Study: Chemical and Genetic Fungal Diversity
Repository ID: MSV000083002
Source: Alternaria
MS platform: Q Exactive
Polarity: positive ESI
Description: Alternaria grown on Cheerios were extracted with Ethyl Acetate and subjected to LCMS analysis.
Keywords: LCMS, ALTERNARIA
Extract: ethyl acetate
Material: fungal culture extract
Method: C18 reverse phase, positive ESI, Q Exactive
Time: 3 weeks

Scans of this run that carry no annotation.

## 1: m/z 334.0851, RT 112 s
158.974 : 0.083
176.985 : 0.050
252.031 : 0.072
270.042 : 0.672
271.046 : 0.041
288.053 : 0.758
289.057 : 0.055
293.058 : 1.000
294.063 : 0.083
311.069 : 0.260
334.085 : 0.052

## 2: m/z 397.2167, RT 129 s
139.073 : 0.267
141.088 : 0.142
151.073 : 0.785
153.088 : 0.509
165.088 : 0.765
171.098 : 0.057
181.083 : 0.148
183.099 : 0.665
195.099 : 1.000
196.101 : 0.032
215.124 : 0.031
227.125 : 0.320
333.164 : 0.253
365.189 : 0.030

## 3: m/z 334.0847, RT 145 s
121.065 : 0.070
141.089 : 0.044
151.073 : 0.042
153.088 : 0.093
158.974 : 0.088
165.089 : 0.084
175.087 : 0.042
176.985 : 0.046
181.083 : 0.055
221.094 : 0.051
227.106 : 0.041
252.035 : 0.049
268.997 : 0.055
269.117 : 0.058
270.042 : 0.708
271.021 : 0.054
288.053 : 0.751
289.060 : 0.059
293.058 : 1.000
294.062 : 0.074
311.069 : 0.263
334.086 : 0.102

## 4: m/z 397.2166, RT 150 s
86.097 : 0.073
110.096 : 0.032
139.073 : 0.180
141.088 : 0.066
151.073 : 0.242
153.088 : 0.242
165.089 : 0.571
181.084 : 0.071
183.099 : 0.231
195.099 : 1.000
196.103 : 0.060
227.125 : 0.389
309.088 : 0.057
333.164 : 0.110
353.150 : 0.103
355.096 : 0.066
379.138 : 0.063

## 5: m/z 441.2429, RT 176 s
139.073 : 0.032
151.073 : 0.227
153.088 : 0.546
163.073 : 0.041
165.088 : 0.658
181.083 : 0.072
183.099 : 0.490
190.063 : 0.059
195.099 : 1.000
196.103 : 0.041
227.125 : 0.198
239.124 : 0.044
271.152 : 0.057
289.162 : 0.038
345.164 : 0.156
377.190 : 0.041
401.082 : 0.031
409.147 : 0.048
409.216 : 0.075
423.161 : 0.167

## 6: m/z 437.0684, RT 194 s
136.062 : 0.428
184.097 : 0.035
271.075 : 0.125
299.070 : 1.000
300.074 : 0.134
310.062 : 0.265
311.069 : 0.112
315.066 : 0.042
317.081 : 0.228
326.040 : 0.083
339.067 : 0.036
355.042 : 0.035
367.060 : 0.065
373.053 : 0.052
385.070 : 0.110
401.048 : 0.082
419.207 : 0.177
437.070 : 0.311

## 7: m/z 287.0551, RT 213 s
68.997 : 0.094
86.096 : 0.080
113.060 : 0.311
128.107 : 0.091
130.065 : 0.143
132.102 : 0.061
165.055 : 0.069
167.034 : 0.052
191.070 : 0.133
213.055 : 1.000
214.058 : 0.086
215.070 : 0.059
217.049 : 0.097
219.065 : 0.675
220.069 : 0.050
231.065 : 0.107
241.097 : 0.046
243.065 : 0.288
245.044 : 0.169
259.059 : 0.176
269.044 : 0.318
287.053 : 0.504

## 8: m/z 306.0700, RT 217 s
165.066 : 0.076
191.070 : 0.297
213.055 : 0.314
214.058 : 0.065
215.071 : 0.065
217.086 : 0.064
219.065 : 1.000
220.069 : 0.203
231.065 : 0.134
232.069 : 0.088
233.070 : 0.295
235.060 : 0.073
243.065 : 0.208
245.045 : 0.136
259.051 : 0.122
261.076 : 0.438
262.079 : 0.114
263.055 : 0.229
269.045 : 0.202
274.999 : 0.072
287.055 : 0.081
287.165 : 0.070

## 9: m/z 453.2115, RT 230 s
86.062 : 0.099
86.098 : 0.100
115.088 : 0.147
151.073 : 0.072
215.070 : 0.172
227.114 : 0.082
229.086 : 0.214
231.102 : 0.076
239.070 : 0.086
249.124 : 0.250
257.081 : 1.000
258.084 : 0.123
261.183 : 0.288
275.091 : 0.442
293.102 : 0.129
305.173 : 0.273
391.209 : 0.195
403.210 : 0.099
417.188 : 0.544
435.193 : 0.557
435.235 : 0.322
436.193 : 0.080

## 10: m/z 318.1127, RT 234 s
236.058 : 0.035
254.070 : 0.146
272.081 : 1.000
273.084 : 0.065
290.091 : 0.257
295.097 : 0.116

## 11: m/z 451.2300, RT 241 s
185.042 : 0.027
198.113 : 0.026
357.204 : 0.032
373.199 : 0.027
401.194 : 0.123
419.206 : 0.081
433.222 : 0.786
434.225 : 0.120
451.234 : 1.000

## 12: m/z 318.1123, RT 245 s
161.096 : 0.052
168.102 : 0.032
236.058 : 0.041
254.070 : 0.137
272.081 : 1.000
273.084 : 0.060
276.179 : 0.068
290.091 : 0.259
295.097 : 0.128

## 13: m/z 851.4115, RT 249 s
321.103 : 0.052
349.185 : 0.039
363.185 : 0.048
419.175 : 1.000
420.178 : 0.123
424.202 : 0.035
455.226 : 0.175
456.230 : 0.052
520.271 : 0.035
548.266 : 0.464
549.269 : 0.079
654.307 : 0.078

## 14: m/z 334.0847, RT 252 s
119.086 : 0.036
158.974 : 0.081
161.096 : 0.149
176.985 : 0.031
179.107 : 0.085
252.031 : 0.062
253.122 : 0.033
270.042 : 0.621
271.045 : 0.046
271.133 : 0.053
288.053 : 0.615
289.056 : 0.045
293.058 : 1.000
294.061 : 0.096
299.128 : 0.036
311.069 : 0.186
317.081 : 0.134
317.138 : 0.120
334.084 : 0.141

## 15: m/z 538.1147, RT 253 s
141.055 : 0.035
178.084 : 0.397
208.040 : 0.313
209.048 : 0.165
252.067 : 0.036
265.048 : 0.032
273.076 : 0.049
293.042 : 0.053
309.038 : 0.030
310.045 : 0.253
311.053 : 0.307
425.018 : 0.050
478.093 : 0.038
494.125 : 0.041
496.104 : 1.000
497.107 : 0.158
538.114 : 0.153

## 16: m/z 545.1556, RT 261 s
182.060 : 0.126
184.076 : 0.089
209.071 : 0.032
212.071 : 0.064
213.078 : 0.056
227.068 : 0.035
282.076 : 0.034
329.211 : 0.031
346.107 : 0.234
347.115 : 0.161
423.252 : 0.048
465.144 : 1.000
466.148 : 0.167
483.155 : 0.876
484.158 : 0.157
501.166 : 0.438
502.169 : 0.086
545.155 : 0.069

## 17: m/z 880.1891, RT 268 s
336.004 : 0.136
345.016 : 0.065
374.056 : 0.045
392.066 : 0.954
393.069 : 0.119
419.175 : 0.087
437.216 : 0.097
448.129 : 1.000
449.132 : 0.156
465.201 : 0.034
508.002 : 0.065
564.064 : 0.079
582.076 : 0.035
665.075 : 0.038
683.085 : 0.152
684.088 : 0.033

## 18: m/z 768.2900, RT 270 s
307.014 : 0.240
310.065 : 0.052
335.009 : 0.158
356.070 : 0.231
357.073 : 0.036
363.077 : 0.081
374.082 : 0.246
375.084 : 0.042
391.071 : 0.662
392.071 : 0.188
409.082 : 0.057
413.128 : 0.033
431.139 : 0.344
432.096 : 0.036
432.143 : 0.051
448.129 : 0.100
535.166 : 0.037
571.186 : 1.000
572.189 : 0.213

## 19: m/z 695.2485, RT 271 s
235.041 : 0.149
253.052 : 0.068
267.031 : 0.815
268.034 : 0.076
329.083 : 0.178
343.062 : 0.044
356.070 : 0.215
357.076 : 0.224
358.081 : 0.042
374.081 : 0.194
375.088 : 0.917
376.092 : 0.170
393.099 : 1.000
394.102 : 0.189
416.115 : 0.108
514.128 : 0.219
515.133 : 0.127
554.196 : 0.049
555.201 : 0.077
676.231 : 0.067
677.235 : 0.056
695.248 : 0.830

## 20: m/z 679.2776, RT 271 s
179.107 : 0.135
237.080 : 0.251
255.090 : 0.129
273.076 : 0.033
283.133 : 0.032
319.154 : 0.067
343.027 : 0.041
359.116 : 0.395
360.120 : 0.034
377.127 : 1.000
378.130 : 0.097
395.137 : 0.041
400.143 : 0.111
499.164 : 0.036
539.231 : 0.039
679.277 : 0.598

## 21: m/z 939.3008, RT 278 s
468.001 : 0.032
469.009 : 0.333
470.012 : 0.044
523.080 : 0.066
525.072 : 1.000
526.075 : 0.144

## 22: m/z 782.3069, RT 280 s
55.935 : 0.042
210.034 : 0.035
310.065 : 0.090
328.075 : 0.048
338.060 : 0.040
356.071 : 0.305
357.074 : 0.041
372.125 : 0.057
376.095 : 0.075
387.148 : 0.059
388.097 : 0.325
389.100 : 0.045
392.067 : 0.111
406.095 : 0.145
413.128 : 0.080
419.174 : 0.089
431.139 : 0.522
432.142 : 0.080
437.216 : 0.049
448.132 : 0.088
585.203 : 1.000
586.206 : 0.178

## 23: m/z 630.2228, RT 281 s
335.009 : 0.196
347.081 : 0.145
377.054 : 0.074
378.052 : 0.038
391.071 : 0.317
392.072 : 0.164
406.095 : 0.107
407.099 : 0.033
432.125 : 0.034
433.118 : 1.000
434.119 : 0.175
448.129 : 0.087
570.215 : 0.055
630.228 : 0.034

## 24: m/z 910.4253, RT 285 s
336.004 : 0.090
345.015 : 0.032
390.070 : 0.037
392.067 : 0.761
393.069 : 0.136
409.274 : 0.193
419.175 : 0.239
420.179 : 0.055
427.284 : 0.056
445.295 : 0.152
446.133 : 0.042
448.129 : 1.000
449.132 : 0.202
620.266 : 0.228
621.269 : 0.058
638.278 : 0.050
647.291 : 0.067
677.301 : 0.187
678.303 : 0.055
695.311 : 0.316
696.314 : 0.079
713.321 : 0.037

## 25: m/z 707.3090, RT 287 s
237.080 : 0.206
249.080 : 0.035
255.090 : 0.099
313.111 : 0.069
331.122 : 0.069
373.132 : 0.532
374.136 : 0.062
391.143 : 1.000
392.146 : 0.119
414.159 : 0.158
527.195 : 0.074
707.309 : 0.643

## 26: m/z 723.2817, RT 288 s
235.041 : 0.113
253.052 : 0.061
267.031 : 0.701
268.035 : 0.057
276.068 : 0.044
315.065 : 0.065
316.072 : 0.049
329.083 : 0.280
343.062 : 0.113
343.100 : 0.059
345.078 : 0.051
357.078 : 0.176
357.167 : 0.058
388.209 : 0.060
389.104 : 1.000
390.108 : 0.125
407.115 : 0.793
408.118 : 0.106
430.131 : 0.187
445.069 : 0.046
569.219 : 0.047
723.282 : 0.766

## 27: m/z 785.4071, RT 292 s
177.052 : 0.210
201.089 : 0.034
203.104 : 0.170
355.151 : 0.133
356.155 : 0.076
357.167 : 0.895
358.170 : 0.120
392.066 : 0.047
415.210 : 0.039
419.175 : 0.099
420.179 : 0.037
448.129 : 0.050
451.231 : 1.000
452.235 : 0.223
453.247 : 0.231
454.251 : 0.036

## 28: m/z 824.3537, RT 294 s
336.004 : 0.103
345.016 : 0.037
374.056 : 0.031
392.066 : 0.806
393.069 : 0.106
448.129 : 1.000
449.132 : 0.162

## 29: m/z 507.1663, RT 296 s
71.049 : 0.034
81.070 : 0.038
95.086 : 0.036
177.055 : 0.045
253.195 : 0.035
315.032 : 0.090
333.043 : 0.064
336.004 : 0.172
345.016 : 0.092
345.168 : 0.032
350.056 : 0.032
374.056 : 0.051
391.057 : 0.039
392.067 : 1.000
393.069 : 0.108
447.194 : 0.042
448.129 : 0.957
449.133 : 0.132
490.099 : 0.048

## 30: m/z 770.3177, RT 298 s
322.061 : 0.180
336.004 : 0.131
345.017 : 0.049
350.056 : 0.525
351.058 : 0.060
368.066 : 0.065
374.056 : 0.036
391.084 : 0.067
392.066 : 0.852
393.069 : 0.148
407.126 : 0.065
419.127 : 0.409
420.130 : 0.064
437.136 : 0.069
448.129 : 0.668
449.132 : 0.154
450.134 : 0.040
460.153 : 0.060
517.151 : 0.482
518.154 : 0.079
573.213 : 1.000
574.216 : 0.197

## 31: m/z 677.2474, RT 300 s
263.164 : 0.150
272.049 : 0.155
274.065 : 0.276
276.081 : 0.174
288.081 : 0.175
290.096 : 0.197
292.076 : 0.202
301.060 : 0.111
308.107 : 0.175
325.060 : 0.109
392.066 : 0.155
402.113 : 0.116
412.095 : 0.240
430.107 : 1.000
431.112 : 0.205
448.119 : 0.845
449.127 : 0.254
473.186 : 0.172
544.200 : 0.116
545.208 : 0.114
627.213 : 0.275
645.223 : 0.365

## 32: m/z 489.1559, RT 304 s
278.982 : 0.034
334.996 : 0.032
336.004 : 0.206
345.016 : 0.096
350.055 : 0.042
374.056 : 0.059
392.066 : 1.000
393.069 : 0.118
448.129 : 0.778
449.132 : 0.116

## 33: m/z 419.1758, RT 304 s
324.102 : 0.009
362.105 : 0.053
363.113 : 0.084
364.036 : 0.005
364.116 : 0.009
373.198 : 0.018
377.080 : 0.006
401.194 : 0.056
402.197 : 0.009
419.173 : 1.000

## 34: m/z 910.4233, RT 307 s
333.076 : 0.058
336.004 : 0.109
345.016 : 0.034
390.071 : 0.042
392.066 : 0.800
393.069 : 0.137
446.133 : 0.048
448.129 : 1.000
449.132 : 0.213
639.284 : 0.033
677.299 : 0.031
695.310 : 0.058
713.320 : 0.089
714.159 : 0.040

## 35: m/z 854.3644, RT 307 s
307.014 : 0.434
335.009 : 0.276
336.005 : 0.115
363.076 : 0.130
390.071 : 0.078
391.071 : 1.000
392.068 : 0.809
393.069 : 0.149
409.082 : 0.086
419.175 : 0.049
432.097 : 0.156
446.135 : 0.078
448.129 : 0.765
449.132 : 0.198
579.228 : 0.081
596.226 : 0.062
597.238 : 0.368
598.243 : 0.070
639.248 : 0.327
640.250 : 0.072
657.259 : 0.757
658.262 : 0.153

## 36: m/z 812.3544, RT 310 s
307.014 : 0.047
335.006 : 0.037
336.004 : 0.110
345.016 : 0.043
374.057 : 0.032
382.123 : 0.033
391.071 : 0.196
392.067 : 0.884
393.070 : 0.139
400.133 : 0.045
409.081 : 0.032
419.177 : 0.058
448.129 : 1.000
449.132 : 0.189
513.181 : 0.145
514.185 : 0.047
557.207 : 0.068
597.238 : 0.074
615.248 : 0.380
616.250 : 0.092

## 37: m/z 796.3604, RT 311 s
336.004 : 0.123
345.016 : 0.047
374.056 : 0.040
391.071 : 0.067
392.066 : 0.903
393.069 : 0.118
448.129 : 1.000
449.132 : 0.154
581.242 : 0.041

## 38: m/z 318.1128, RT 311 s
119.086 : 0.033
123.044 : 0.110
133.101 : 0.037
145.101 : 0.044
147.117 : 0.036
151.039 : 0.031
161.096 : 0.052
193.122 : 0.030
225.128 : 0.041
229.075 : 0.030
236.059 : 0.036
254.070 : 0.126
267.138 : 0.058
272.081 : 1.000
273.084 : 0.057
277.085 : 0.057
278.051 : 0.039
285.149 : 0.034
290.091 : 0.268
295.096 : 0.267
313.107 : 0.031
318.115 : 0.033

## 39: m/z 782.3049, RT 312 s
278.096 : 0.055
307.014 : 0.444
308.017 : 0.037
335.008 : 0.268
336.009 : 0.039
351.162 : 0.082
363.076 : 0.128
378.051 : 0.048
391.071 : 1.000
392.071 : 0.212
409.082 : 0.087
419.175 : 0.037
424.191 : 0.031
432.098 : 0.125
434.113 : 0.063
448.129 : 0.075
585.202 : 0.843
586.205 : 0.184

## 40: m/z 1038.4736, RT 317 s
336.004 : 0.084
345.016 : 0.032
392.066 : 0.731
393.069 : 0.070
448.129 : 1.000
449.132 : 0.120
679.315 : 0.054
823.118 : 0.046

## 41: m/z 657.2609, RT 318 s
254.982 : 0.051
307.014 : 0.401
335.009 : 0.223
336.005 : 0.095
362.068 : 0.049
363.076 : 0.122
374.105 : 0.104
391.071 : 0.530
392.067 : 0.715
393.070 : 0.085
419.176 : 0.058
432.098 : 0.088
448.129 : 0.791
449.132 : 0.132
457.191 : 0.074
460.156 : 0.097
517.214 : 0.106
579.228 : 0.056
597.239 : 0.205
598.241 : 0.056
628.257 : 0.056
657.258 : 1.000

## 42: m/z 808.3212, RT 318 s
121.101 : 0.085
228.060 : 0.043
243.138 : 0.043
274.065 : 0.041
275.073 : 0.049
302.060 : 0.043
307.014 : 0.190
316.039 : 0.046
335.008 : 0.123
351.073 : 0.037
352.113 : 0.088
363.076 : 0.051
391.071 : 0.390
392.073 : 0.161
396.102 : 0.307
397.105 : 0.050
414.112 : 0.118
448.129 : 0.080
471.170 : 0.071
593.207 : 0.093
611.217 : 1.000
612.220 : 0.217

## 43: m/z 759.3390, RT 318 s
259.100 : 0.167
277.111 : 0.387
295.122 : 0.112
300.127 : 0.058
353.142 : 0.060
371.153 : 0.033
381.137 : 0.046
399.147 : 0.328
400.151 : 0.043
417.158 : 1.000
418.162 : 0.141
435.169 : 0.051
440.174 : 0.181
441.177 : 0.031
448.129 : 0.035
759.340 : 0.651

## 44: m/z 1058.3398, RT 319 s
229.067 : 0.064
275.073 : 0.119
336.004 : 0.136
345.016 : 0.051
374.056 : 0.043
390.065 : 0.081
392.066 : 1.000
393.069 : 0.099
433.132 : 0.059
448.128 : 0.724
449.132 : 0.090
526.097 : 0.145
610.208 : 0.147
612.224 : 0.092
666.144 : 0.112
698.133 : 0.211
700.159 : 0.062
707.170 : 0.037
861.232 : 0.060
862.238 : 0.051
879.243 : 0.065
1058.339 : 0.176

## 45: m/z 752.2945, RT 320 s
392.066 : 0.191
448.129 : 0.181
526.188 : 0.040
554.184 : 0.174
555.191 : 1.000
556.194 : 0.198

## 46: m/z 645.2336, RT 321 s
336.004 : 0.156
345.016 : 0.052
374.056 : 0.042
392.066 : 0.899
393.069 : 0.101
448.129 : 1.000
449.132 : 0.134

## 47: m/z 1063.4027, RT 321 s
336.004 : 0.040
392.066 : 0.254
393.069 : 0.040
419.175 : 1.000
420.178 : 0.113
448.128 : 0.271
449.131 : 0.044

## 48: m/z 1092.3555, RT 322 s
336.003 : 0.163
345.016 : 0.070
374.056 : 0.047
392.066 : 0.932
393.069 : 0.083
448.128 : 1.000
449.131 : 0.090

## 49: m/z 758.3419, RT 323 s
270.043 : 0.073
288.053 : 0.068
336.004 : 0.132
345.018 : 0.046
346.074 : 0.056
346.123 : 0.266
366.084 : 0.044
385.198 : 0.100
390.071 : 0.342
391.072 : 0.084
392.066 : 1.000
393.069 : 0.134
395.183 : 0.073
397.199 : 0.057
417.157 : 0.042
446.134 : 0.431
447.134 : 0.261
448.129 : 0.968
449.132 : 0.156
543.229 : 0.516
544.232 : 0.112
561.213 : 0.075

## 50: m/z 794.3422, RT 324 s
187.148 : 0.046
307.014 : 0.479
308.017 : 0.043
335.009 : 0.283
336.007 : 0.055
363.076 : 0.132
385.198 : 0.056
391.071 : 1.000
392.070 : 0.460
393.071 : 0.045
409.082 : 0.091
432.097 : 0.110
448.129 : 0.322
449.132 : 0.053
457.191 : 0.043
523.093 : 0.102
561.217 : 0.068
579.227 : 0.251
580.230 : 0.055
597.238 : 0.779
598.056 : 0.818
598.241 : 0.165

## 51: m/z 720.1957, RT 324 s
362.008 : 0.043
392.066 : 0.062
411.014 : 0.032
448.129 : 0.063
466.022 : 0.033
467.030 : 0.371
468.032 : 0.059
523.092 : 1.000
524.095 : 0.185

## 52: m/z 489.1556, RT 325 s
278.982 : 0.035
334.996 : 0.034
336.004 : 0.208
345.016 : 0.097
350.055 : 0.039
374.056 : 0.061
392.066 : 1.000
393.069 : 0.120
448.129 : 0.768
449.132 : 0.126

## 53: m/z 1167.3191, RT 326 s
362.008 : 0.042
411.014 : 0.033
466.022 : 0.035
467.029 : 0.385
468.032 : 0.052
523.092 : 1.000
524.094 : 0.163

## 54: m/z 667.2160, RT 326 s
163.024 : 0.144
317.123 : 0.036
336.004 : 0.133
345.017 : 0.051
374.056 : 0.041
392.067 : 0.878
393.069 : 0.093
448.129 : 1.000
449.132 : 0.124
667.215 : 0.132

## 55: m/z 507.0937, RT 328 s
69.070 : 0.038
86.096 : 0.030
95.086 : 0.039
129.042 : 0.039
186.113 : 0.191
207.065 : 0.036
301.034 : 0.030
304.040 : 0.048
315.032 : 0.044
336.004 : 0.066
378.073 : 0.059
392.066 : 0.423
393.069 : 0.043
448.129 : 0.371
449.133 : 0.037
467.029 : 0.037
471.107 : 0.180
472.110 : 0.037
489.078 : 1.000
490.082 : 0.172
507.088 : 0.546

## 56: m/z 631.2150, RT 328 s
292.938 : 0.118
293.941 : 0.044
310.949 : 0.055
318.133 : 0.032
336.004 : 0.108
345.017 : 0.070
360.041 : 0.042
378.051 : 0.756
379.053 : 0.065
392.067 : 0.546
393.069 : 0.061
433.124 : 0.060
434.113 : 1.000
435.117 : 0.113
448.129 : 0.483
449.132 : 0.070

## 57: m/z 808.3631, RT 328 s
242.075 : 0.065
336.004 : 0.147
345.016 : 0.046
358.110 : 0.116
374.058 : 0.047
390.066 : 0.061
391.069 : 0.057
392.067 : 1.000
393.069 : 0.200
397.198 : 0.060
399.147 : 0.040
406.093 : 0.296
407.096 : 0.051
419.175 : 0.109
433.219 : 0.047
439.181 : 0.130
448.129 : 0.920
449.131 : 0.226
457.191 : 0.054
462.144 : 0.106
611.254 : 0.577
612.258 : 0.139

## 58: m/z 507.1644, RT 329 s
69.070 : 0.050
81.070 : 0.033
95.086 : 0.050
107.085 : 0.033
109.101 : 0.032
186.113 : 0.090
198.112 : 0.034
336.004 : 0.168
345.015 : 0.069
374.057 : 0.045
378.073 : 0.034
392.067 : 1.000
393.069 : 0.105
410.276 : 0.036
448.129 : 0.929
449.132 : 0.119
467.030 : 0.054
471.107 : 0.476
472.110 : 0.089
488.315 : 0.032
489.081 : 0.426
490.086 : 0.074

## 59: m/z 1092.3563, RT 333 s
336.004 : 0.178
345.016 : 0.075
350.055 : 0.030
374.056 : 0.050
392.066 : 1.000
393.069 : 0.091
448.128 : 0.995
449.131 : 0.097

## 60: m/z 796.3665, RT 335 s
307.014 : 0.204
316.285 : 0.057
335.009 : 0.126
336.004 : 0.133
345.016 : 0.046
363.075 : 0.063
384.138 : 0.051
391.071 : 0.415
392.068 : 0.885
393.070 : 0.242
419.175 : 0.204
420.177 : 0.060
429.196 : 0.040
432.098 : 0.066
448.129 : 1.000
449.132 : 0.314
450.134 : 0.060
459.207 : 0.051
581.241 : 0.058
598.231 : 0.051
599.254 : 0.518
600.257 : 0.122

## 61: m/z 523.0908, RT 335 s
345.005 : 0.039
346.013 : 0.033
362.008 : 0.105
363.015 : 0.039
397.025 : 0.038
402.039 : 0.020
411.014 : 0.063
424.012 : 0.026
428.019 : 0.034
439.035 : 0.019
466.022 : 0.049
467.030 : 0.549
468.033 : 0.073
505.107 : 0.061
523.093 : 1.000

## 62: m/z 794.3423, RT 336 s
307.014 : 0.190
335.008 : 0.114
336.004 : 0.144
345.017 : 0.045
363.076 : 0.050
374.057 : 0.035
375.111 : 0.035
391.071 : 0.315
392.067 : 0.976
393.069 : 0.115
419.175 : 0.178
420.176 : 0.044
432.097 : 0.057
448.129 : 1.000
449.132 : 0.165
457.191 : 0.052
579.227 : 0.101
597.237 : 0.378
598.240 : 0.095

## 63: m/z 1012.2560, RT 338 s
392.066 : 0.527
393.070 : 0.110
448.129 : 0.477
449.133 : 0.149
453.014 : 0.371
467.030 : 0.178
481.082 : 0.467
494.090 : 0.368
495.096 : 0.148
497.076 : 0.114
509.077 : 1.000
510.081 : 0.156
521.077 : 0.186
522.085 : 0.469
523.092 : 0.532
539.088 : 0.255
540.094 : 0.158
556.045 : 0.202
600.035 : 0.172
753.148 : 0.257
771.159 : 0.437
797.139 : 0.362
